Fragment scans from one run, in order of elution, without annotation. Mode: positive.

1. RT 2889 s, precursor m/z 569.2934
Major at m/z 457.1690.
Moderate at m/z 513.2316, 401.1067.

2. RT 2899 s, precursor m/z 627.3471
Major at m/z 610.5609, 609.5784, 569.3239, 341.3171, 339.3281, 315.1067.
Moderate at m/z 597.3329, 584.4017, 567.5319, 564.5464, 553.6442, 513.3571, 495.5027, 371.4116, 353.2138, 347.3673, 342.4175, 337.3330, 314.3250, 313.3206, 311.2820, 289.3258, 271.1793, 265.3308, 247.0813, 215.0958, 203.2068, 149.1358.

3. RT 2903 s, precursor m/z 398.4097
Major at m/z 381.4158, 380.4503, 299.2398.
Moderate at m/z 366.3988, 352.3522, 338.2611, 199.0562.
Minor at m/z 371.4280, 368.4011, 363.3061, 362.2679, 357.0898, 356.4228, 343.3046, 340.2528, 337.3384, 314.0175, 313.2250, 310.2230, 309.1066, 281.0920, 267.0490, 265.2584, 257.2836, 255.1426, 211.1409, 172.1435, 163.1310.

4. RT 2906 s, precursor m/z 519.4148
Major at m/z 501.5386.
Moderate at m/z 502.5526, 459.4648.
Minor at m/z 511.5368, 504.3195, 477.4462, 463.2856, 461.5131, 457.3785, 448.4617, 447.5013, 443.3810, 431.5175, 421.3339, 407.4755, 389.4006, 385.6732, 365.4001, 313.2632, 311.2048, 299.1835, 294.2122, 263.2868, 252.9918, 223.2543, 175.1296, 141.0164.

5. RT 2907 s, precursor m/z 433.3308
Major at m/z 415.4136, 321.0168, 307.2298, 289.1158, 275.0943, 141.0616, 127.0324, 85.0419.
Moderate at m/z 416.4609, 322.9641, 293.2664, 205.2192, 148.9398, 99.0244.
Minor at m/z 319.0016, 273.2860, 223.1850, 209.0131, 191.2119, 167.0933.

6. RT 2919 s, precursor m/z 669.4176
Major at m/z 651.5313, 624.7100, 611.5280, 609.6592.
Moderate at m/z 652.6003, 640.7825, 633.1247, 626.6670, 625.5816, 613.2125, 587.3252, 566.5828, 551.3877, 549.5789, 545.4805, 515.4492, 495.6714, 455.4943, 397.3433, 396.3145, 377.2202, 329.0402, 325.2848, 311.3587, 295.3512, 284.2896, 280.1520, 275.2148.

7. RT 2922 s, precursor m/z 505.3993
Major at m/z 497.1256, 487.5396.
Moderate at m/z 496.3705, 488.5128, 486.8984, 449.4751, 445.4830.
Minor at m/z 470.4646, 460.4366, 452.5079, 447.4719, 441.5068, 431.4407, 417.3665, 405.3373, 403.3888, 395.2198, 373.3894, 361.3533, 351.4085, 311.3353, 295.2682, 293.3321, 266.2530, 257.0953, 233.2599, 193.2253, 151.1266.

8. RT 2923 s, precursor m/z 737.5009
Major at m/z 720.7706, 719.8334, 719.2012, 679.5062, 678.6913, 677.5300, 652.3036, 639.6254, 596.6602, 255.1726, 184.0777.
Moderate at m/z 730.0396, 715.4701, 664.0551, 659.6613, 633.6040, 617.9655, 613.6481, 610.4485, 608.4717, 585.7076, 565.6200, 562.5649, 457.4095, 426.4505, 423.3688, 379.3115, 374.9639.

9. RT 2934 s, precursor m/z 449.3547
Major at m/z 431.3797, 291.1001, 290.1603, 289.2632, 142.0633, 141.0321.
Moderate at m/z 309.1873, 308.2326, 150.9691, 149.9844, 149.0398, 99.0437, 86.0053, 85.0338.
Minor at m/z 433.0457, 432.1422, 413.4116, 393.1709, 391.4505, 389.4251, 361.2899, 307.2959, 305.2951, 288.0350, 143.0717.

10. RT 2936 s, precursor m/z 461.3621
Major at m/z 307.1620, 303.1065, 289.0922, 155.0494, 141.0302, 99.0334, 85.0705.
Moderate at m/z 321.1989.
Minor at m/z 148.9589, 113.0227, 83.0535.

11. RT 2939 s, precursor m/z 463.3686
Major at m/z 446.2942, 445.4807, 351.1694, 305.1683, 304.1628, 291.2232, 290.2225, 289.1783, 156.1432, 155.0807, 142.0638, 141.0963, 99.0101.
Moderate at m/z 333.2797, 323.2965, 322.3091, 309.2014, 308.1966, 303.1592, 295.1700, 113.0397, 100.0312, 86.1106, 85.1174.
Minor at m/z 444.8215, 427.4419, 276.9861, 157.1682.

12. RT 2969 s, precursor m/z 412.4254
Major at m/z 395.4165, 301.2952.
Moderate at m/z 384.3884, 294.1903.
Minor at m/z 367.3206, 355.8128, 349.3183, 339.3234, 331.3194, 298.6969, 282.2639, 268.2067, 254.1920, 251.7572, 222.1580, 217.2709, 189.0470, 137.0859.

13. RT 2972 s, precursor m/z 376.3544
Major at m/z 376.3546.
Minor at m/z 293.1877.

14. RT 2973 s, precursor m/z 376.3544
Major at m/z 359.3253, 358.3732, 293.1927, 122.9674.
Moderate at m/z 348.7018, 341.2329, 321.2108, 319.2808, 307.3238, 237.2419, 217.0497, 182.0556, 181.1624, 137.0255.
Minor at m/z 335.0210, 320.2357, 315.9933, 313.1292, 294.2473, 290.7217, 287.3018, 279.1611, 240.0990, 231.1677, 213.1122, 162.1089, 125.0861, 109.1000.

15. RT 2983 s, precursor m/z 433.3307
Major at m/z 415.4320, 293.1893, 289.1069, 275.0884, 141.0506, 127.0451.
Moderate at m/z 416.4530, 322.9132, 321.0241, 307.2834, 149.0026, 99.0834.
Minor at m/z 424.6765, 397.4608, 377.4341, 373.3417, 345.1740, 319.2001.

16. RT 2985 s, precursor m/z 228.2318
Major at m/z 210.2139.
Moderate at m/z 211.2503, 193.1665, 192.2072, 186.1269, 170.1584, 155.0959, 128.0656, 95.0697.
Minor at m/z 183.2142, 181.1227, 150.9754, 149.1602, 123.1568, 116.1161, 69.0822.

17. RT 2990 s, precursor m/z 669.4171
Major at m/z 611.4647.
Moderate at m/z 651.8091.
Minor at m/z 652.6291, 650.8804, 641.8646, 616.9779, 613.4271, 609.4994, 585.4574, 577.6730, 545.5439, 507.7057, 506.6992, 484.5182, 470.3354, 251.2150, 237.2056.

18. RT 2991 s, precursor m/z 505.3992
Major at m/z 487.4933.
Moderate at m/z 496.8218, 489.4121, 488.4182, 469.5399.
Minor at m/z 497.4717, 470.4812, 461.8621, 460.5296, 447.5169, 433.4413, 431.5113, 429.4997, 393.0087, 365.4116, 363.4119, 267.3010, 207.1868, 179.0603.

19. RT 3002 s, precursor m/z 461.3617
Major at m/z 303.0724, 289.0577, 155.0282, 141.0399.
Moderate at m/z 321.1801, 307.2009, 148.9119, 99.0239, 85.0361.
Minor at m/z 443.4171, 112.9886.

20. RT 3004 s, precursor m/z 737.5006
Major at m/z 679.5974, 639.6728.
Minor at m/z 720.5854, 719.9481, 719.1887, 709.1996, 677.4116, 552.7945, 184.1160.

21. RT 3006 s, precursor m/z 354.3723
Major at m/z 337.3612, 336.4107, 175.0589, 103.0092.
Moderate at m/z 318.6631.
Minor at m/z 338.2771, 326.3912, 319.3371, 309.2616, 297.9118, 295.2589, 294.2279, 291.9722, 284.2411, 281.2720, 267.0140, 252.0609, 230.2538, 192.1029, 183.2195, 157.9759, 123.0284, 83.9773.

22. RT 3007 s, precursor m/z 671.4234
Major at m/z 640.7973, 553.4156, 421.2780, 347.0905, 182.0864, 154.0100, 148.1526, 128.0434.

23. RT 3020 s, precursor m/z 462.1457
Major at m/z 360.0288, 342.0176, 341.0175.
Moderate at m/z 430.0893, 359.0294, 149.0449.
Minor at m/z 441.0688, 325.9856, 315.2645, 278.2147, 226.0431, 225.0461, 198.8439, 175.8214, 150.0441, 149.0229, 147.0656, 102.0773.

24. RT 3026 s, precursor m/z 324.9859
Major at m/z 307.2997.
Moderate at m/z 306.2888, 289.3147.
Minor at m/z 297.3173, 283.3436, 280.3312, 268.1297, 267.3113, 265.2598, 251.1694, 213.0126, 204.1366, 198.1842, 153.1404, 138.9687, 137.1336, 109.1191.

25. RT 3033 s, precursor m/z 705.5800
Major at m/z 184.0732.
Moderate at m/z 186.0776, 185.0768.
Minor at m/z 124.9997.

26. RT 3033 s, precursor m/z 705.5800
Major at m/z 184.0509.
Moderate at m/z 687.7241, 185.0115.
Minor at m/z 686.7171, 186.0315.

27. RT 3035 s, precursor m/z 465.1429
Major at m/z 448.0778, 375.4164.
Moderate at m/z 393.4519, 195.0603.
Minor at m/z 357.4186, 149.0329.

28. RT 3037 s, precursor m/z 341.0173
Major at m/z 325.9934, 325.0007.
Moderate at m/z 323.3159.
Minor at m/z 332.2686, 328.2385, 313.3322, 309.3201, 305.2630, 299.1874, 267.3136, 211.2309, 209.2159, 159.1046, 112.0829, 95.0349.

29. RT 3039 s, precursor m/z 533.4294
Major at m/z 515.4522.
Moderate at m/z 525.0994, 516.5709, 473.5054.
Minor at m/z 497.6079, 491.5334, 489.5100, 476.8728, 475.5573, 405.4636, 295.2735, 275.2004, 179.0523, 151.1403.

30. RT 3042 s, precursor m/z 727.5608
Major at m/z 668.4889, 544.4965, 543.4939.
Moderate at m/z 727.5630, 667.4852, 542.4899.
Minor at m/z 146.9817.

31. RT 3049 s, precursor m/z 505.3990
Major at m/z 438.3814, 426.0888, 394.2235, 377.8661, 294.9828, 282.3069, 194.0191, 159.9294.

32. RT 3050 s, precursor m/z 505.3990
Major at m/z 488.5320, 487.4373.
Moderate at m/z 497.4315, 496.7976, 445.4970, 433.4521, 432.3312.
Minor at m/z 489.8449, 477.5345, 475.5097, 469.7809, 463.2148, 461.5610, 460.4582, 459.4660, 447.4987, 439.0393, 435.4970, 431.4979, 380.3965, 372.3947, 363.3715, 298.0560, 270.2726, 269.3383, 267.3087, 219.1533, 137.1178.

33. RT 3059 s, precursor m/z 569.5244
Major at m/z 552.5801, 551.6475, 511.5539.
Moderate at m/z 561.2205, 514.5548, 513.4271, 510.4412, 509.3634, 469.3169, 457.3269, 430.3096.
Minor at m/z 553.3450, 534.4654, 533.6541, 516.5804, 515.1838, 507.5688, 463.8605, 449.6531, 439.3556, 408.4608, 372.3514, 336.7415, 325.2591, 296.2735, 292.1751, 265.1894, 252.2776.

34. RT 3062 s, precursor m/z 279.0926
Major at m/z 205.0507, 148.9581.
Moderate at m/z 262.1978, 261.2010, 167.0036.
Minor at m/z 243.2463, 233.2616, 223.2487.

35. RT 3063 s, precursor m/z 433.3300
Major at m/z 415.5045, 322.8398, 307.1598, 293.1512, 289.1213, 275.0653, 141.0239, 126.9919, 85.0386.
Moderate at m/z 320.8906, 148.9504, 99.1018.
Minor at m/z 416.4189, 414.6913, 397.4776, 383.3782, 375.4471, 287.7862, 279.2798, 210.9378, 208.7863, 191.1454, 167.0438, 163.0445, 109.0985.

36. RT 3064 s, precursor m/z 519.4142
Major at m/z 501.5469.
Moderate at m/z 502.6891, 461.5285, 459.4217, 265.2182, 264.2350.
Minor at m/z 511.2537, 492.3016, 483.6547, 475.2397, 473.5240, 463.4701, 462.5239, 387.2190, 379.2661, 377.4278, 375.3494, 359.4176, 293.1739.

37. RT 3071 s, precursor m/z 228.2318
Major at m/z 211.1276, 210.2486, 192.1974, 169.9451, 168.0920, 128.0699.
Moderate at m/z 193.1516, 186.0392, 185.1850, 182.1453, 164.0233, 153.1819, 151.1019, 134.9569.
Minor at m/z 154.1400, 130.0163, 122.1190, 112.0788, 102.0685.

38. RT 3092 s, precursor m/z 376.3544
Major at m/z 359.3889, 358.3553.
Moderate at m/z 348.3278, 340.4032, 309.2561, 302.2611, 293.3681, 278.2480, 271.3032, 270.0468, 262.2796, 250.3146, 244.1556, 208.1522, 126.0024, 111.0868.
Minor at m/z 363.1625, 320.1508, 316.2721, 306.1865, 225.2030, 221.0315, 187.0813, 175.1331, 151.1270, 123.1260, 113.0506, 95.1301.

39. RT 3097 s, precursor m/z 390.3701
Major at m/z 373.3743, 372.3766, 330.2529.
Moderate at m/z 355.2176, 349.1546, 334.3504, 332.2186, 331.0504, 328.2961, 327.0168, 301.2991, 289.2795, 284.1658, 276.3428, 252.1192, 248.1534, 239.1065, 204.1490, 134.0639.
Minor at m/z 345.6730, 339.2823, 292.3102, 264.3205, 250.1922, 224.1278, 177.0034, 169.0948, 136.0858.

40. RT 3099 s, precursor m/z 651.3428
Major at m/z 634.3079, 321.9319, 295.2121.
Moderate at m/z 633.6729, 632.7048, 277.1970.
Minor at m/z 595.3549, 591.4761.

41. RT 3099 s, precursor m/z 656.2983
Major at m/z 656.2991.
Minor at m/z 651.2009, 527.7120, 519.1114, 476.8150, 339.3277, 328.9535, 314.3412, 294.3226, 279.2461, 155.1079, 137.8374, 109.1008, 104.8583, 95.0847, 93.0690.

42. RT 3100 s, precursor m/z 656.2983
Major at m/z 639.4991, 638.5872, 637.6572, 620.3080, 611.6006, 598.5618, 343.3852.
Moderate at m/z 640.3707, 621.5195, 600.3780, 596.5685, 593.6790, 544.4020, 518.3885, 509.6025, 447.4998, 375.3620, 373.4117, 371.4004, 341.1519, 315.3641, 298.2995, 277.2577, 269.1352, 265.1917, 240.2696, 184.0607.
Minor at m/z 383.3535.

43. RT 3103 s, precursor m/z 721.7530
Major at m/z 184.0732.
Moderate at m/z 185.0767.
Minor at m/z 186.0765, 146.9821, 100.1121.

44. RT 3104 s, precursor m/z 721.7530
Major at m/z 704.5482, 703.5657, 597.5729, 368.4090, 184.0397.
Moderate at m/z 705.5095, 679.6220, 678.5480, 677.5790, 665.5439, 663.5864, 662.5425, 661.6699, 623.7288, 598.6453, 185.0388.
Minor at m/z 686.6211, 685.5029, 664.7108, 647.6145, 645.7637, 633.6843, 621.5478, 606.7482, 581.5691, 580.6584, 421.4596, 381.7950.

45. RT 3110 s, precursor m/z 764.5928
Major at m/z 623.5978.
Moderate at m/z 706.6484.
Minor at m/z 579.6069.

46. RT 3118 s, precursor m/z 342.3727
Major at m/z 325.3916.
Minor at m/z 300.3309, 297.2036, 286.2751, 285.0924, 284.0847, 255.1799, 219.2644, 210.0858, 185.1816, 124.1021, 109.0663, 99.0499.

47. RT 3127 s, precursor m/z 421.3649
Major at m/z 403.4211.
Moderate at m/z 404.4223, 385.4282, 376.3022.
Minor at m/z 405.4519, 362.4415, 347.1661, 341.3442, 334.3503, 319.3287, 309.3795, 295.2628, 291.2061, 253.3012, 193.1872, 191.1079, 154.9323, 151.1646, 137.0738, 111.1195, 109.1158.

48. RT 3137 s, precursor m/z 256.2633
Major at m/z 239.2320, 238.2066, 214.2468.
Moderate at m/z 220.2037, 197.1677, 116.0993, 102.0876.
Minor at m/z 240.1425, 228.2640, 180.1913, 158.1716, 150.1292, 135.0524, 117.0241, 109.1283, 85.0050, 74.0174.

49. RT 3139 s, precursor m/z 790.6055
Major at m/z 184.0732.
Moderate at m/z 692.4589, 605.5479.
Minor at m/z 649.5127, 185.0766.

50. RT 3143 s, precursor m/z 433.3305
Major at m/z 415.4847, 289.1987, 275.0738, 141.1291, 127.0639, 85.1056.
Moderate at m/z 416.4247, 322.9843, 320.9633, 307.2975, 293.2607, 148.9487, 99.0987.
Minor at m/z 403.7066, 397.4116, 375.4003, 373.1344, 319.1621, 211.0470, 203.2398.

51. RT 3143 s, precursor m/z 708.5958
Major at m/z 185.0768, 184.0732.
Moderate at m/z 186.0776.

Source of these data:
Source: Homo sapiens
Instrument: LTQ Orbitrap Velos
Sample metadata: treatment: MERS-CoV delta4b mutant infection; method: lipidomics, positive mode; material: Calu-3 2B4 cells; time: 18 hours
Study: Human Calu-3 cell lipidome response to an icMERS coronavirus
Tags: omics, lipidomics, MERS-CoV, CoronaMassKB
